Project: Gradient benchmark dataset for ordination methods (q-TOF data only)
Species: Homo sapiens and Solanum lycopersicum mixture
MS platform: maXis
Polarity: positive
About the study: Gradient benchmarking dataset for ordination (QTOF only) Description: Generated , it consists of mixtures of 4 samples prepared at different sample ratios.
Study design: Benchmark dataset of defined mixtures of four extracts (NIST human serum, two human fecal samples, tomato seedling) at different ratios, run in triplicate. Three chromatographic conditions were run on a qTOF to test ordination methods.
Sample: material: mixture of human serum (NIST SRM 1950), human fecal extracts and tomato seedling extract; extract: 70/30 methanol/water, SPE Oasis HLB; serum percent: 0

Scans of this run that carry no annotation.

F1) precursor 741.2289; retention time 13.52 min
299.063 <1.000>;
359.029 <0.525>;
167.056 <0.385>;
239.095 <0.336>;
225.043 <0.278>;
300.064 <0.267>;
415.036 <0.216>;
301.060 <0.199>;
360.031 <0.189>;
149.044 <0.164>;
344.976 <0.161>;
355.067 <0.158>;
281.051 <0.114>;
285.011 <0.113>;
416.035 <0.100>;
341.019 <0.080>;
361.030 <0.070>;
429.090 <0.066>

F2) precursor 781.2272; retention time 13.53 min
356.072 <1.000>;
355.072 <0.994>;
357.070 <0.971>;
299.062 <0.567>;
301.060 <0.517>;
359.029 <0.505>;
360.029 <0.437>;
373.100 <0.402>;
285.009 <0.400>;
300.065 <0.381>;
361.025 <0.365>;
358.068 <0.360>;
223.063 <0.359>;
225.044 <0.302>;
431.087 <0.273>;
224.065 <0.265>;
287.008 <0.265>;
167.054 <0.254>

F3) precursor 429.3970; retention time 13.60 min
165.091 <1.000>;
177.090 <0.301>;
205.122 <0.255>;
163.112 <0.235>;
191.106 <0.231>;
149.095 <0.161>;
219.139 <0.133>;
135.082 <0.096>;
175.111 <0.093>;
166.095 <0.072>;
201.129 <0.056>;
159.118 <0.055>;
173.094 <0.055>;
203.109 <0.053>;
176.085 <0.052>;
220.142 <0.048>;
137.095 <0.047>;
177.126 <0.045>

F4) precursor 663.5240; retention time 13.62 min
421.269 <1.000>;
576.461 <0.562>;
645.465 <0.324>;
128.032 <0.321>;
577.477 <0.270>;
439.210 <0.251>;
201.161 <0.191>;
334.236 <0.187>;
661.443 <0.165>;
496.273 <0.164>;
495.263 <0.157>;
576.393 <0.156>;
247.137 <0.135>;
558.016 <0.130>;
219.908 <0.125>;
127.064 <0.122>

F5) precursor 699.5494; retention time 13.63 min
417.263 <1.000>;
418.269 <0.219>;
697.497 <0.123>;
419.268 <0.074>;
315.230 <0.071>;
401.266 <0.069>;
184.074 <0.063>;
117.089 <0.062>;
597.489 <0.045>;
402.271 <0.044>;
639.489 <0.043>;
339.217 <0.041>;
319.222 <0.037>;
415.259 <0.032>;
149.132 <0.030>;
148.998 <0.029>;
421.279 <0.028>;
299.201 <0.026>

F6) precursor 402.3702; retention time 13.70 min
137.059 <1.000>;
177.091 <0.830>;
136.051 <0.330>;
138.065 <0.321>;
150.065 <0.143>;
178.094 <0.139>;
163.074 <0.132>;
109.065 <0.086>;
191.106 <0.077>;
149.097 <0.063>;
139.068 <0.056>;
121.065 <0.049>;
177.064 <0.043>;
149.064 <0.034>;
108.059 <0.032>;
123.043 <0.026>;
400.356 <0.025>;
159.081 <0.024>

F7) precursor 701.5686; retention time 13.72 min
401.266 <1.000>;
402.266 <0.185>;
417.261 <0.133>;
641.509 <0.127>;
699.505 <0.092>;
184.072 <0.045>;
341.242 <0.042>;
573.488 <0.042>;
403.281 <0.038>;
313.274 <0.036>;
299.059 <0.034>;
323.255 <0.029>;
522.520 <0.028>;
643.515 <0.026>;
642.510 <0.023>;
321.266 <0.021>;
576.500 <0.021>;
324.259 <0.020>

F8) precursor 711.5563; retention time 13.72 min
651.500 <1.000>;
652.496 <0.532>;
349.234 <0.529>;
454.302 <0.281>;
339.270 <0.184>;
597.496 <0.165>;
414.298 <0.163>;
455.307 <0.135>;
134.985 <0.123>;
445.291 <0.119>;
211.149 <0.112>;
708.468 <0.112>;
575.501 <0.110>;
599.498 <0.106>;
201.146 <0.096>;
121.101 <0.092>;
709.494 <0.092>;
340.271 <0.091>

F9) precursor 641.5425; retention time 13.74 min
237.222 <1.000>;
266.248 <0.576>;
294.244 <0.498>;
145.060 <0.460>;
381.276 <0.280>;
106.051 <0.242>;
312.255 <0.232>;
238.225 <0.180>;
295.249 <0.173>;
399.285 <0.171>;
163.072 <0.136>;
267.252 <0.113>;
382.279 <0.075>;
109.102 <0.067>;
400.289 <0.067>;
284.255 <0.057>;
219.211 <0.055>;
135.118 <0.047>

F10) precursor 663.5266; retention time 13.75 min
421.268 <1.000>;
576.460 <0.933>;
577.464 <0.328>;
422.268 <0.295>;
645.480 <0.226>;
334.237 <0.192>;
128.032 <0.181>;
578.465 <0.101>;
403.255 <0.078>;
646.481 <0.074>;
335.234 <0.071>;
423.273 <0.070>;
601.486 <0.067>;
633.474 <0.060>;
624.462 <0.058>;
435.282 <0.057>;
603.502 <0.055>;
359.266 <0.054>

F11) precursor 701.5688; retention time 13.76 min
401.267 <1.000>;
402.270 <0.262>;
323.254 <0.051>;
699.523 <0.037>;
403.272 <0.035>;
599.508 <0.030>

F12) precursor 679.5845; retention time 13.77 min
301.253 <1.000>;
319.263 <0.354>;
113.058 <0.329>;
302.256 <0.293>;
219.211 <0.194>;
320.267 <0.132>;
283.242 <0.113>;
183.139 <0.107>;
205.159 <0.104>;
223.171 <0.100>;
171.116 <0.096>;
245.227 <0.086>;
95.049 <0.086>;
121.100 <0.082>;
107.049 <0.079>;
107.087 <0.073>;
145.102 <0.072>;
163.150 <0.069>

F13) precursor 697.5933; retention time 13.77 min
401.267 <1.000>;
301.252 <0.155>;
323.256 <0.068>;
319.264 <0.060>;
415.244 <0.057>;
419.279 <0.052>;
321.246 <0.050>;
125.022 <0.041>;
302.257 <0.039>;
113.060 <0.039>;
599.497 <0.033>;
417.268 <0.029>;
402.273 <0.029>;
121.100 <0.026>;
147.116 <0.024>;
416.246 <0.023>

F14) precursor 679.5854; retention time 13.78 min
301.253 <1.000>;
113.060 <0.446>;
319.262 <0.329>;
302.256 <0.212>;
219.210 <0.202>;
205.160 <0.133>;
223.171 <0.120>;
133.101 <0.114>;
135.117 <0.111>;
95.049 <0.099>;
245.226 <0.097>;
121.099 <0.096>;
185.133 <0.084>;
173.131 <0.084>;
161.132 <0.083>;
283.241 <0.080>;
109.100 <0.078>;
320.266 <0.076>

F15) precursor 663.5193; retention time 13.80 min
301.252 <1.000>;
421.269 <0.915>;
495.265 <0.663>;
302.253 <0.484>;
576.461 <0.473>;
219.214 <0.377>;
128.031 <0.337>;
645.485 <0.329>;
439.202 <0.316>;
422.279 <0.291>;
646.483 <0.273>;
109.105 <0.268>;
661.451 <0.259>;
185.133 <0.257>;
257.226 <0.238>;
602.501 <0.235>;
135.119 <0.222>;
397.182 <0.219>

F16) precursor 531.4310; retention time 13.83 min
165.091 <1.000>;
430.380 <0.416>;
265.108 <0.316>;
164.084 <0.277>;
431.390 <0.178>;
149.096 <0.140>;
266.112 <0.092>;
166.093 <0.059>;
238.254 <0.056>;
137.096 <0.045>;
205.122 <0.044>;
153.091 <0.032>;
147.079 <0.030>;
256.261 <0.030>;
235.099 <0.027>;
277.077 <0.025>;
191.101 <0.024>;
432.383 <0.024>

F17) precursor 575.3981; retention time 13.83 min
475.353 <1.000>;
209.055 <0.512>;
476.358 <0.137>;
575.391 <0.071>;
144.989 <0.064>;
161.133 <0.042>;
477.360 <0.040>;
210.057 <0.039>;
572.025 <0.037>;
573.488 <0.037>;
493.363 <0.035>;
183.139 <0.034>;
109.064 <0.031>;
257.226 <0.029>

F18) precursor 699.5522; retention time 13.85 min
401.266 <1.000>;
321.241 <0.587>;
402.271 <0.249>;
322.243 <0.109>;
597.489 <0.075>;
403.272 <0.055>;
697.504 <0.040>;
125.021 <0.038>;
598.490 <0.021>

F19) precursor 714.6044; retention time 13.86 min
414.301 <1.000>;
339.267 <0.350>;
415.307 <0.286>;
321.262 <0.260>;
229.161 <0.220>;
211.148 <0.170>;
304.187 <0.131>;
340.274 <0.117>;
416.307 <0.106>;
147.115 <0.093>;
243.175 <0.089>;
229.195 <0.088>;
239.181 <0.083>;
306.207 <0.083>;
201.165 <0.081>;
158.083 <0.080>;
243.207 <0.070>;
215.177 <0.070>

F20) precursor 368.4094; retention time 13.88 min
312.328 <1.000>;
130.159 <0.843>;
256.263 <0.338>;
257.271 <0.207>;
144.137 <0.199>;
312.289 <0.165>;
88.062 <0.110>;
192.146 <0.093>;
366.208 <0.092>

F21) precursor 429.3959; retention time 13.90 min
165.090 <1.000>;
191.106 <0.321>;
177.092 <0.299>;
205.122 <0.216>;
167.073 <0.141>;
166.097 <0.129>;
163.112 <0.125>;
137.095 <0.108>;
201.131 <0.094>;
175.110 <0.093>;
149.091 <0.092>;
229.165 <0.085>;
203.104 <0.074>;
427.302 <0.066>;
173.131 <0.066>;
109.101 <0.065>;
204.124 <0.063>;
219.139 <0.059>

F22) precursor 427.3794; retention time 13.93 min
165.091 <1.000>;
137.095 <0.145>;
177.094 <0.127>;
219.136 <0.111>;
175.114 <0.091>;
205.122 <0.088>;
166.085 <0.078>;
164.085 <0.073>;
149.097 <0.068>;
191.112 <0.063>;
192.111 <0.053>;
201.123 <0.053>;
179.107 <0.052>;
135.079 <0.051>;
163.111 <0.044>;
190.101 <0.040>;
113.052 <0.039>;
145.096 <0.039>

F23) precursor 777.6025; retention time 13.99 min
401.267 <1.000>;
402.271 <0.331>;
775.543 <0.062>;
299.063 <0.056>;
403.278 <0.055>;
401.190 <0.044>;
302.281 <0.042>;
775.619 <0.034>;
775.491 <0.033>;
370.324 <0.031>

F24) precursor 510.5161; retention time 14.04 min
208.206 <1.000>;
236.237 <0.419>;
264.268 <0.182>;
209.208 <0.170>;
226.219 <0.148>;
196.210 <0.123>;
237.239 <0.111>;
224.236 <0.061>;
282.284 <0.039>;
254.248 <0.037>;
252.246 <0.035>;
252.267 <0.035>;
283.261 <0.032>;
265.275 <0.027>;
256.242 <0.025>;
96.084 <0.024>;
93.068 <0.024>;
222.222 <0.022>

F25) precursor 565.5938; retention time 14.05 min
282.278 <1.000>;
310.311 <0.925>;
311.310 <0.308>;
299.306 <0.213>;
283.281 <0.181>;
309.325 <0.156>;
281.298 <0.146>;
327.337 <0.141>;
283.254 <0.053>;
309.273 <0.053>;
312.322 <0.050>;
284.285 <0.049>;
217.200 <0.037>;
300.305 <0.033>;
251.179 <0.028>

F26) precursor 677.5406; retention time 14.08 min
435.286 <1.000>;
590.474 <0.646>;
659.500 <0.308>;
591.478 <0.271>;
436.290 <0.209>;
348.243 <0.127>;
674.505 <0.126>;
128.032 <0.123>;
572.472 <0.105>;
437.284 <0.087>;
660.503 <0.087>;
417.265 <0.080>;
615.510 <0.062>;
377.264 <0.058>;
675.505 <0.055>;
163.118 <0.054>;
592.492 <0.051>;
378.282 <0.048>

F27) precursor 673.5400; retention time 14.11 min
590.474 <1.000>;
435.290 <0.677>;
377.264 <0.567>;
319.220 <0.382>;
280.264 <0.353>;
659.495 <0.328>;
326.273 <0.280>;
309.265 <0.270>;
308.258 <0.246>;
395.292 <0.245>;
128.031 <0.220>;
136.111 <0.198>;
671.535 <0.198>;
413.304 <0.182>;
671.468 <0.171>;
145.056 <0.168>;
378.265 <0.162>;
277.249 <0.152>

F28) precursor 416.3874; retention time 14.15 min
151.075 <1.000>;
191.108 <0.248>;
150.067 <0.203>;
152.081 <0.127>;
177.089 <0.073>;
123.080 <0.052>;
192.110 <0.047>;
205.122 <0.041>;
119.086 <0.038>;
122.072 <0.031>;
164.084 <0.030>

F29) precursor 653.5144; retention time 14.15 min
373.235 <1.000>;
374.235 <0.223>;
145.063 <0.161>;
280.260 <0.161>;
413.301 <0.141>;
375.251 <0.114>;
298.271 <0.111>;
251.237 <0.103>;
395.289 <0.098>;
326.262 <0.067>;
308.251 <0.065>;
339.177 <0.050>;
404.999 <0.050>

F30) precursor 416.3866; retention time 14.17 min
151.076 <1.000>;
191.107 <0.240>;
150.068 <0.183>;
152.080 <0.133>;
177.092 <0.045>;
122.072 <0.036>;
123.080 <0.031>;
192.111 <0.027>;
164.081 <0.026>;
205.123 <0.022>

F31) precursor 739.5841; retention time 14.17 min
461.289 <1.000>;
462.289 <0.241>;
637.511 <0.173>;
638.524 <0.106>;
679.529 <0.065>;
737.529 <0.054>;
463.291 <0.046>;
359.251 <0.046>;
647.428 <0.043>;
680.522 <0.039>

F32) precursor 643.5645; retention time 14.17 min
323.257 <1.000>;
343.256 <0.391>

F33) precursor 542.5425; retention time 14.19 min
270.279 <1.000>;
524.503 <0.783>;
252.269 <0.590>;
525.508 <0.291>;
506.492 <0.222>;
271.284 <0.206>;
272.262 <0.190>;
253.273 <0.183>;
283.258 <0.175>;
256.264 <0.152>;
311.291 <0.147>;
526.521 <0.115>;
540.528 <0.111>;
240.265 <0.109>;
236.988 <0.107>;
252.983 <0.104>;
250.993 <0.084>;
264.981 <0.078>

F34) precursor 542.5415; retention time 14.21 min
270.279 <1.000>;
524.504 <0.833>;
252.269 <0.826>;
525.509 <0.248>;
272.259 <0.246>;
271.281 <0.212>;
240.269 <0.200>;
253.272 <0.191>;
506.498 <0.155>;
311.293 <0.099>;
284.296 <0.076>;
507.493 <0.076>;
540.534 <0.075>;
256.261 <0.072>;
139.895 <0.057>;
266.246 <0.055>;
241.270 <0.052>;
95.087 <0.045>

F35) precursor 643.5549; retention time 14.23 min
641.514 <1.000>;
323.261 <0.372>;
321.244 <0.202>;
365.266 <0.124>;
343.268 <0.100>;
322.251 <0.081>;
267.237 <0.071>;
250.191 <0.067>;
305.283 <0.065>

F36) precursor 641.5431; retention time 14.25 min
321.240 <1.000>;
639.489 <0.269>;
365.263 <0.237>;
323.254 <0.167>;
219.216 <0.121>;
366.269 <0.103>;
105.074 <0.091>;
135.115 <0.085>;
157.049 <0.078>;
322.243 <0.078>;
363.253 <0.076>;
148.121 <0.074>

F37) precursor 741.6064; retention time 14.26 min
739.543 <1.000>;
739.503 <0.267>;
681.498 <0.242>;
639.523 <0.205>;
739.420 <0.199>;
680.489 <0.190>

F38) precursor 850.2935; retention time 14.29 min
355.071 <1.000>;
299.064 <0.471>;
359.030 <0.415>;
371.100 <0.388>;
372.101 <0.325>;
223.064 <0.286>;
356.070 <0.274>;
429.087 <0.219>;
285.013 <0.194>;
225.044 <0.172>;
360.029 <0.158>;
297.084 <0.143>;
281.052 <0.131>;
357.072 <0.109>;
167.057 <0.104>;
361.028 <0.084>;
446.125 <0.081>;
430.091 <0.076>

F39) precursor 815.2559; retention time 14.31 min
355.071 <1.000>;
299.063 <0.774>;
239.095 <0.621>;
285.009 <0.446>;
167.056 <0.329>;
359.032 <0.293>;
356.069 <0.261>;
225.045 <0.229>;
300.064 <0.155>;
301.057 <0.154>;
361.029 <0.153>;
415.038 <0.127>;
357.066 <0.125>;
344.976 <0.116>;
416.022 <0.111>;
281.051 <0.109>;
149.044 <0.095>;
240.095 <0.083>

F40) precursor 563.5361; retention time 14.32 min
282.279 <1.000>;
310.308 <0.746>;
311.319 <0.120>;
309.329 <0.110>;
299.301 <0.108>;
327.331 <0.074>;
283.283 <0.071>;
281.296 <0.060>;
264.269 <0.044>;
276.178 <0.043>;
252.266 <0.042>;
561.399 <0.041>;
97.105 <0.037>

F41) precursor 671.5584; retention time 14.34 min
277.253 <1.000>;
377.264 <0.670>;
295.262 <0.593>;
321.241 <0.486>;
278.256 <0.370>;
113.058 <0.318>;
294.241 <0.213>;
669.517 <0.204>;
611.510 <0.192>;
296.259 <0.152>;
309.246 <0.143>;
241.066 <0.132>;
669.610 <0.114>;
135.120 <0.111>;
281.224 <0.107>;
121.104 <0.099>;
383.202 <0.093>;
427.274 <0.093>

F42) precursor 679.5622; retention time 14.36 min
377.265 <1.000>;
677.529 <0.611>;
401.266 <0.332>;
378.274 <0.304>;
402.270 <0.104>;
676.519 <0.099>;
403.280 <0.088>;
321.240 <0.079>;
125.022 <0.069>;
323.252 <0.064>;
379.278 <0.052>;
321.283 <0.045>;
324.256 <0.037>;
575.492 <0.036>;
404.289 <0.032>;
113.058 <0.029>;
421.282 <0.025>

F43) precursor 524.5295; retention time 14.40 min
264.268 <1.000>;
252.269 <0.202>;
265.272 <0.161>;
282.277 <0.109>;
266.277 <0.049>;
283.287 <0.037>;
253.270 <0.035>;
167.144 <0.027>;
85.019 <0.023>

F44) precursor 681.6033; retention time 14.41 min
303.270 <1.000>;
321.278 <0.413>;
113.059 <0.268>;
679.529 <0.245>;
304.272 <0.173>;
322.285 <0.153>;
403.279 <0.152>;
95.048 <0.117>;
239.202 <0.109>;
401.274 <0.108>;
286.259 <0.097>;
247.236 <0.078>;
285.257 <0.075>;
133.101 <0.072>;
301.254 <0.072>;
123.119 <0.071>;
137.135 <0.065>;
225.187 <0.058>

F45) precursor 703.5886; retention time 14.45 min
403.280 <1.000>;
404.288 <0.446>;
701.539 <0.387>;
321.240 <0.371>;
575.494 <0.071>;
323.257 <0.069>;
321.187 <0.063>;
639.502 <0.052>;
359.255 <0.051>;
125.023 <0.043>;
95.086 <0.039>;
161.134 <0.039>;
323.232 <0.039>

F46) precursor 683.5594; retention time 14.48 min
681.536 <1.000>;
573.485 <0.180>;
95.087 <0.111>;
133.104 <0.096>;
401.268 <0.086>;
322.242 <0.061>;
321.240 <0.058>;
321.131 <0.054>;
261.223 <0.051>;
173.125 <0.051>;
365.168 <0.049>

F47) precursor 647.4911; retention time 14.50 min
441.293 <1.000>;
347.176 <0.914>;
645.527 <0.840>;
147.118 <0.757>;
291.119 <0.545>;
645.484 <0.532>;
442.304 <0.462>;
592.419 <0.283>;
459.315 <0.271>;
348.177 <0.246>;
442.275 <0.246>;
207.092 <0.243>

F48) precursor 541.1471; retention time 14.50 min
256.264 <1.000>;
311.294 <0.466>;
283.266 <0.313>;
284.300 <0.284>;
282.289 <0.222>;
312.292 <0.221>;
169.053 <0.166>;
418.042 <0.129>;
137.132 <0.124>;
274.281 <0.124>;
299.065 <0.118>;
312.326 <0.118>;
109.100 <0.108>;
302.057 <0.106>;
167.054 <0.102>;
301.079 <0.099>;
253.131 <0.097>;
300.064 <0.096>

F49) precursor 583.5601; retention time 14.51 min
265.254 <1.000>;
247.240 <0.771>;
135.116 <0.453>;
283.263 <0.347>;
266.256 <0.306>;
167.141 <0.231>;
149.133 <0.220>;
163.150 <0.218>;
153.129 <0.209>;
558.019 <0.205>;
195.175 <0.200>;
191.180 <0.193>;
95.085 <0.191>;
121.102 <0.182>;
177.164 <0.178>;
209.190 <0.173>;
139.110 <0.172>;
97.102 <0.145>

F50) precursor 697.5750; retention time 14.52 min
695.529 <1.000>;
335.263 <0.684>;
637.513 <0.616>;
414.306 <0.599>;
339.266 <0.261>;
145.105 <0.251>;
191.184 <0.221>;
321.238 <0.215>;
111.073 <0.210>

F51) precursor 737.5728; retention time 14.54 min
503.303 <1.000>;
455.294 <0.767>;
677.513 <0.716>;
138.091 <0.707>

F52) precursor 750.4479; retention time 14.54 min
709.383 <1.000>;
711.380 <0.580>;
710.385 <0.474>;
709.309 <0.126>;
712.374 <0.100>;
403.282 <0.099>;
747.576 <0.035>;
404.284 <0.031>

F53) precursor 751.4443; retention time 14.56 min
709.380 <1.000>;
711.381 <0.582>;
710.382 <0.443>;
712.381 <0.249>;
403.289 <0.075>;
711.301 <0.051>;
693.359 <0.046>;
710.298 <0.045>;
321.272 <0.036>;
709.282 <0.034>;
695.336 <0.030>;
710.263 <0.030>;
404.279 <0.028>;
711.255 <0.026>;
713.381 <0.024>;
694.368 <0.023>;
713.431 <0.023>

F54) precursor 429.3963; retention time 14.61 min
165.091 <1.000>;
205.123 <0.188>;
177.091 <0.180>;
149.096 <0.172>;
191.108 <0.154>;
175.113 <0.122>;
164.083 <0.116>;
166.093 <0.109>;
163.113 <0.101>;
219.136 <0.076>;
187.110 <0.062>;
206.127 <0.060>;
136.089 <0.057>;
135.079 <0.048>;
137.097 <0.048>;
123.080 <0.046>;
201.128 <0.042>;
192.112 <0.041>

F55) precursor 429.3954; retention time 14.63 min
165.091 <1.000>;
205.122 <0.185>;
164.083 <0.179>;
191.107 <0.165>;
177.091 <0.162>;
163.111 <0.113>;
166.096 <0.094>;
149.097 <0.090>;
219.137 <0.076>;
137.096 <0.057>;
175.113 <0.046>;
187.113 <0.042>;
201.129 <0.040>;
135.080 <0.038>;
233.155 <0.036>;
136.087 <0.036>;
178.097 <0.029>;
177.129 <0.028>

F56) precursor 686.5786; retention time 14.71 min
323.259 <1.000>;
169.026 <0.981>;
683.524 <0.763>;
375.201 <0.635>;
404.276 <0.584>;
239.236 <0.577>;
622.019 <0.551>;
684.520 <0.526>

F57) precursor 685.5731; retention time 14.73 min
682.547 <1.000>;
323.253 <0.706>;
575.504 <0.514>;
404.287 <0.496>;
385.273 <0.482>;
683.534 <0.474>;
403.287 <0.369>;
573.482 <0.345>;
105.071 <0.323>;
401.267 <0.303>;
239.232 <0.281>;
321.237 <0.264>;
576.501 <0.252>;
218.204 <0.222>;
335.168 <0.218>;
324.273 <0.210>;
683.470 <0.208>;
393.340 <0.198>

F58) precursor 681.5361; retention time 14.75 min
401.264 <1.000>;
321.241 <0.344>;
402.270 <0.215>;
621.489 <0.134>;
303.270 <0.130>;
403.281 <0.129>;
385.272 <0.095>;
625.521 <0.090>;
285.256 <0.082>;
323.248 <0.079>;
622.483 <0.075>;
304.269 <0.069>;
121.098 <0.061>;
106.075 <0.045>;
245.226 <0.045>;
679.529 <0.044>;
161.129 <0.041>;
179.117 <0.039>

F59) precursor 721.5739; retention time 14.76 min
445.291 <1.000>;
655.488 <0.432>;
446.297 <0.394>;
719.528 <0.322>;
359.261 <0.318>;
447.312 <0.252>;
267.127 <0.165>;
303.262 <0.161>

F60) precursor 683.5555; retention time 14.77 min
401.267 <1.000>;
681.506 <0.778>;
321.238 <0.613>;
402.271 <0.265>;
385.269 <0.195>;
323.254 <0.156>;
623.501 <0.111>;
113.061 <0.092>;
621.483 <0.091>;
322.243 <0.089>;
303.268 <0.073>;
622.505 <0.066>;
173.131 <0.059>;
95.085 <0.057>;
187.147 <0.053>;
341.247 <0.051>;
403.279 <0.050>;
625.503 <0.047>
